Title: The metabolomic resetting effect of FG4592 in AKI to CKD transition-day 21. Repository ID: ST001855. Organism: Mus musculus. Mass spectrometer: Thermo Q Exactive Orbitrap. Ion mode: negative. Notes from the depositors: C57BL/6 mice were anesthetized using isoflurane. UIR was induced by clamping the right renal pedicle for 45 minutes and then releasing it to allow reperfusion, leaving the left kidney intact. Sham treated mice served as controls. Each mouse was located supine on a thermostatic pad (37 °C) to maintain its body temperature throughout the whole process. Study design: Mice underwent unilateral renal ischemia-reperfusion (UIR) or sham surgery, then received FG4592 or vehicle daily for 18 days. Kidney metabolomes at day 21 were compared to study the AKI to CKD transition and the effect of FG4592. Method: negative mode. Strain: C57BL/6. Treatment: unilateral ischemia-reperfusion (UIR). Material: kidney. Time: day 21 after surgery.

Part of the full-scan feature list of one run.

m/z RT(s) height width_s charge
275.995 99 3.7e4 6 -
147.029 100 5.6e5 12 -
258.075 100 5.4e5 8 -
387.115 100 5.2e5 6 -
233.078 100 4.4e5 5 -
171.076 100 3.1e5 9 -
339.141 100 2.7e5 8 -
143.045 100 2.7e5 5 -
159.076 100 2.5e5 6 -
203.103 100 2.5e5 8 -
357.104 100 2.2e5 6 -
341.109 100 2.0e5 8 -
325.126 100 1.8e5 6 -
120.011 100 1.2e5 5 -
100.039 100 8.7e4 17 -
216.051 100 8.5e4 5 -
308.099 100 5.7e4 6 -
232.130 100 4.7e4 16 -
109.039 100 2.8e4 20 -
157.061 100 2.6e4 17 -
230.997 102 5.3e5 6 -
144.065 102 3.6e5 31 -
268.104 102 3.1e5 11 -
172.024 102 2.7e5 11 -
232.046 102 2.1e5 11 -
711.222 102 1.9e5 8 1
299.099 102 1.2e5 8 -
394.183 102 1.0e5 6 -
327.141 102 7.6e4 8 -
368.204 102 5.5e4 9 -
132.055 102 4.3e4 12 -
192.087 102 3.4e4 6 -
142.050 103 5.0e5 48 1
127.039 103 3.5e5 6 -
304.034 103 2.5e5 9 -
665.216 103 2.2e5 8 -
187.119 103 2.1e5 8 -
151.050 103 5.6e4 62 -
151.014 103 5.4e4 29 -
196.061 103 5.4e4 16 -
